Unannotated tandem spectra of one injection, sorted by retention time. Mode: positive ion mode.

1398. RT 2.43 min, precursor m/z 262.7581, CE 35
mz,intensity
59.049,9
112.896,100
114.893,41
124.862,4
186.975,4

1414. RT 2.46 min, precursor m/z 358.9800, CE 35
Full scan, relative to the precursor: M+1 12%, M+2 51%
mz,intensity
53.966,8
54.967,10
59.991,12
88.022,50
116.053,100
175.003,9
202.237,11
208.154,9
225.288,9
229.974,28
248.987,9
262.030,9
358.981,55

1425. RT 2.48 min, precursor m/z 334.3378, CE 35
mz,intensity
91.054,19
92.058,16
112.896,100
217.001,7
217.959,10
304.294,7
334.339,38

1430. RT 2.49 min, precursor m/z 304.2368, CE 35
mz,intensity
58.066,29
91.055,100
212.238,32

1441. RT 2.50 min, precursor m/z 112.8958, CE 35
mz,intensity
70.065,19
72.079,16
82.927,15
92.914,16
112.896,100

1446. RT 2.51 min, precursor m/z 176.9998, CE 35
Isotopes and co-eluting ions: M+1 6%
mz,intensity
65.033,18
99.063,17
136.063,100
157.114,22

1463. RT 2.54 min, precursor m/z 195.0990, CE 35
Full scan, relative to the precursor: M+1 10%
mz,intensity
59.061,100

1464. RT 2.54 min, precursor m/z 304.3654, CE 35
mz,intensity
58.066,30
91.055,100
212.238,31

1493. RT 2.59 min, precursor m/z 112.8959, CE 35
mz,intensity
52.773,12
58.946,13
64.193,11
73.611,11
73.669,12
91.554,13
112.896,100

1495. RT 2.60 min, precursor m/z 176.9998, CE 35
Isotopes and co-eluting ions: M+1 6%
mz,intensity
50.747,22
59.072,25
78.337,22
81.558,22
89.794,29
126.591,25
136.062,100

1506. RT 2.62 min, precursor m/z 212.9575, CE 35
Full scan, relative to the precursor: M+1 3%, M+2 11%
mz,intensity
63.695,100
67.987,95
72.497,97
93.667,100
107.096,91
108.323,93
127.675,95

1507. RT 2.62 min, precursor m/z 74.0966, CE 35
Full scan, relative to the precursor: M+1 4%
mz,intensity
51.011,2
57.086,2
65.226,2
70.129,2
74.097,100

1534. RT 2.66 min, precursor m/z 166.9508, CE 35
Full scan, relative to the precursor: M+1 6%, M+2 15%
mz,intensity
52.814,80
54.882,76
63.025,76
63.696,98
71.291,90
97.374,76
120.081,100
144.245,74

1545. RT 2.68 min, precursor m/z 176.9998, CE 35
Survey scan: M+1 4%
mz,intensity
53.993,84
54.284,79
55.108,92
55.374,87
57.258,80
62.872,93
63.354,84
71.867,90
80.572,80
86.800,100
90.039,87
104.430,89
106.411,85
107.824,89
126.419,85
137.795,97

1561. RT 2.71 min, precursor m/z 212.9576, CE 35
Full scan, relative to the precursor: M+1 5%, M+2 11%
mz,intensity
55.052,100
131.827,98
168.161,94
173.215,100
202.871,99

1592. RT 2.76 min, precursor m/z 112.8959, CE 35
mz,intensity
52.252,13
56.456,14
65.609,13
86.340,14
109.233,13
112.896,100

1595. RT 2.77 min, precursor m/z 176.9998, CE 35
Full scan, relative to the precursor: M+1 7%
mz,intensity
50.682,87
52.612,100
79.775,95
85.626,93
102.500,88
118.479,85
120.364,79
136.062,100

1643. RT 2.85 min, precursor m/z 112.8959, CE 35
mz,intensity
54.994,11
66.986,12
66.988,11
112.896,100

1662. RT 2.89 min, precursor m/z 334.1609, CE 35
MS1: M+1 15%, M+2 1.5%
mz,intensity
59.061,100
112.896,10

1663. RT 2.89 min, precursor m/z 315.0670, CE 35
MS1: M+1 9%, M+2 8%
mz,intensity
54.928,12
112.896,10
158.011,14
315.068,100

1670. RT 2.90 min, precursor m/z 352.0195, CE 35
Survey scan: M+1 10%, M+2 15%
mz,intensity
107.875,3
126.039,3
155.115,3
281.129,3
347.295,3
348.410,3
352.021,100

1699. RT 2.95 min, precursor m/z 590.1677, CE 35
mz,intensity
52.998,11
53.984,10
64.927,10
94.951,10
135.845,10
159.986,11
207.923,10
290.821,11
314.064,100
315.068,58
415.051,10

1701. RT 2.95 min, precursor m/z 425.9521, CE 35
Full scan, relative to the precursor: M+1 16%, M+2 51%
mz,intensity
112.896,12
126.882,6
140.009,5
289.094,6
352.020,100

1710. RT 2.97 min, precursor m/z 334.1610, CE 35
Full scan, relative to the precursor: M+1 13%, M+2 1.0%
mz,intensity
59.061,100
112.896,30

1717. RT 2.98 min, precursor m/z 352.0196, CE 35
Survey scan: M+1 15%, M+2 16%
mz,intensity
56.008,16
81.006,15
86.034,17
105.145,17
115.079,17
130.867,16
228.254,19
272.246,20
352.021,100

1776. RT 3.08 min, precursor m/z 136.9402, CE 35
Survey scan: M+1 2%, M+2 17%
mz,intensity
64.002,31
81.070,75
94.040,30
110.098,32
119.035,100

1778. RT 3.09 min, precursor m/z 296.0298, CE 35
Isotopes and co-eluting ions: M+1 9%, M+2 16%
mz,intensity
64.883,42
77.051,48
92.875,37
142.129,41
202.819,44
296.030,100

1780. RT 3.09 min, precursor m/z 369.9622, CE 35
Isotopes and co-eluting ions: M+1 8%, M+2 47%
mz,intensity
53.001,15
61.921,15
112.896,100
296.030,83
303.683,17
323.028,18

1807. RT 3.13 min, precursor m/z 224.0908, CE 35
mz,intensity
95.024,4
112.051,100
113.048,18
113.054,67

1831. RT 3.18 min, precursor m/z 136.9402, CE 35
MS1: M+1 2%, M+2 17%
mz,intensity
81.070,100
94.040,36
95.086,37
110.035,35
119.036,73
121.101,28

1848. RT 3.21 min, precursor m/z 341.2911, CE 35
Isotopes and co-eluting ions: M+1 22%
mz,intensity
112.896,15
114.893,16
127.969,9
142.883,9
180.799,8
230.248,100
268.207,53
341.296,85

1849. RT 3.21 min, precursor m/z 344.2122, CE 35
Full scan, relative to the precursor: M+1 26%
mz,intensity
58.090,4
74.039,4
112.896,4
131.997,4
168.075,4
237.787,4
328.181,8
344.213,100

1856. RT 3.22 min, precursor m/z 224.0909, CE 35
mz,intensity
95.024,4
112.051,100
113.048,18
113.054,66

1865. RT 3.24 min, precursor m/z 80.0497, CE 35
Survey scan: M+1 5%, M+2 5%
mz,intensity
53.039,8
80.050,100

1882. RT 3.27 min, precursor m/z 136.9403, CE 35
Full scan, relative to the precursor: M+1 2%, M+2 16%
mz,intensity
63.980,34
79.063,30
81.070,82
81.993,31
110.035,48
110.865,34
119.036,100

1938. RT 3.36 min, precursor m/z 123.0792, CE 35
mz,intensity
80.050,100
82.053,33
96.045,19
108.068,8

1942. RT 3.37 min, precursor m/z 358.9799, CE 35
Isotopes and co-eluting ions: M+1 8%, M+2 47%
mz,intensity
59.990,11
67.980,9
71.035,8
72.081,19
88.022,60
113.982,8
116.053,100
143.118,11
218.267,9
358.981,75

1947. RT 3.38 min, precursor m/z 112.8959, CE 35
mz,intensity
64.891,14
70.065,23
95.024,72
112.896,100

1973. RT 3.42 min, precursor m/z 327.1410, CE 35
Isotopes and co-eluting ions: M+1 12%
mz,intensity
59.061,100
137.046,5
137.907,3

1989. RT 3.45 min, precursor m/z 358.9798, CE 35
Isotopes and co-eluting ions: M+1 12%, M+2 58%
mz,intensity
51.037,8
52.967,8
59.990,15
72.081,17
88.022,55
112.896,11
112.981,8
116.053,100
135.057,7
170.913,8
206.255,10
223.864,8
229.974,20
246.206,9
277.005,8
331.395,9
341.073,10
358.981,59

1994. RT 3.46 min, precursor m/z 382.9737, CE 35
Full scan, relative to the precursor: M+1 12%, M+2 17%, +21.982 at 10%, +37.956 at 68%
mz,intensity
62.895,6
112.896,14
114.893,100
149.996,8
150.007,7
162.127,7
165.103,6
168.033,7
181.995,5

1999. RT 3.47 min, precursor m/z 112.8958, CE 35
mz,intensity
50.016,16
72.060,15
78.064,14
95.024,22
112.896,100

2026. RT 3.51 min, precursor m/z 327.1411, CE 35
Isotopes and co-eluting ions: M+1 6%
mz,intensity
51.241,4
51.638,3
56.985,3
59.061,100
59.961,3
72.327,4
80.429,3
105.334,4
113.426,3
147.261,4
151.274,3

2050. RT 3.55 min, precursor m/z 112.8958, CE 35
mz,intensity
70.065,17
112.896,100

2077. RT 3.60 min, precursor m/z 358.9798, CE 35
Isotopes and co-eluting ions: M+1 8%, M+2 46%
mz,intensity
52.032,7
56.014,8
59.991,18
88.022,50
112.896,10
116.053,100
117.886,8
119.119,9
124.035,9
213.885,8
229.974,19
247.921,9
335.344,8
336.401,8
351.424,8
355.663,12
358.981,45

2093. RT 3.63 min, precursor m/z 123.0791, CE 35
mz,intensity
80.050,100
82.053,33
84.925,9
96.045,27

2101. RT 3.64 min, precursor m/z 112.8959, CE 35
mz,intensity
95.024,19
112.896,100

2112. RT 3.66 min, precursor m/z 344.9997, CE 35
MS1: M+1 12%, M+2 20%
mz,intensity
77.070,27
112.896,100
152.845,26
233.065,29
345.001,88

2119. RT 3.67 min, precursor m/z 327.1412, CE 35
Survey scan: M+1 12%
mz,intensity
59.061,100
98.984,4
134.831,3
137.046,5

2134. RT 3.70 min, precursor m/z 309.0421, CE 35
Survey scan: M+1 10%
mz,intensity
53.077,36
57.034,70
59.049,56
76.964,49
112.896,52
133.902,43
159.853,49
177.000,77
263.223,56
263.918,42
290.731,44
309.042,100

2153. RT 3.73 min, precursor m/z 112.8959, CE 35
mz,intensity
53.973,12
56.050,13
70.065,17
79.053,12
84.081,16
95.024,12
112.896,100

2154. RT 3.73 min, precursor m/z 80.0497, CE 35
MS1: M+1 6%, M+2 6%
mz,intensity
53.039,7
80.050,100

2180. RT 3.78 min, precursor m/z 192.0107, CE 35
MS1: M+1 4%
mz,intensity
81.067,83
91.054,99
131.019,84
134.097,88
137.097,86
166.889,84
185.024,100
185.184,86

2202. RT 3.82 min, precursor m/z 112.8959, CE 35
mz,intensity
78.022,12
95.024,14
112.896,100

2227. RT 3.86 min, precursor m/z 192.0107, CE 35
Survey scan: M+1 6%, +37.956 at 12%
mz,intensity
51.114,85
61.613,84
64.323,88
67.125,99
68.046,84
71.235,90
71.237,93
71.600,79
78.942,100
84.732,82
91.055,95

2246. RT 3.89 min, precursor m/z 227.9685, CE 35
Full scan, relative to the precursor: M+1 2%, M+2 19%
mz,intensity
66.078,84
92.044,100
98.978,87
100.975,74

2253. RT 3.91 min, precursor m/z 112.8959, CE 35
mz,intensity
59.029,13
77.950,15
112.896,100

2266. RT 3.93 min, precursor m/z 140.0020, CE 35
mz,intensity
52.741,49
53.645,62
56.847,62
57.254,57
67.699,54
69.034,100
74.848,55
76.162,58
78.288,60
96.462,61
124.690,56

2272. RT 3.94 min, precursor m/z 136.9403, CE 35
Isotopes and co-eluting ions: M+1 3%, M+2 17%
mz,intensity
81.070,100
95.086,54
119.035,90

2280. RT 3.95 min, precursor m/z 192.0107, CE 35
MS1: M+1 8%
mz,intensity
58.943,72
69.028,90
91.054,99
129.057,79
136.835,82
163.859,100

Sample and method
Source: Vibrio cholerae
MS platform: Thermo Fusion Orbitrap
Sample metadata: method: hilic pos; material: bacterial cells; strain: N16961 background; genotype: wild type; sample source: Bacterial origin
Title: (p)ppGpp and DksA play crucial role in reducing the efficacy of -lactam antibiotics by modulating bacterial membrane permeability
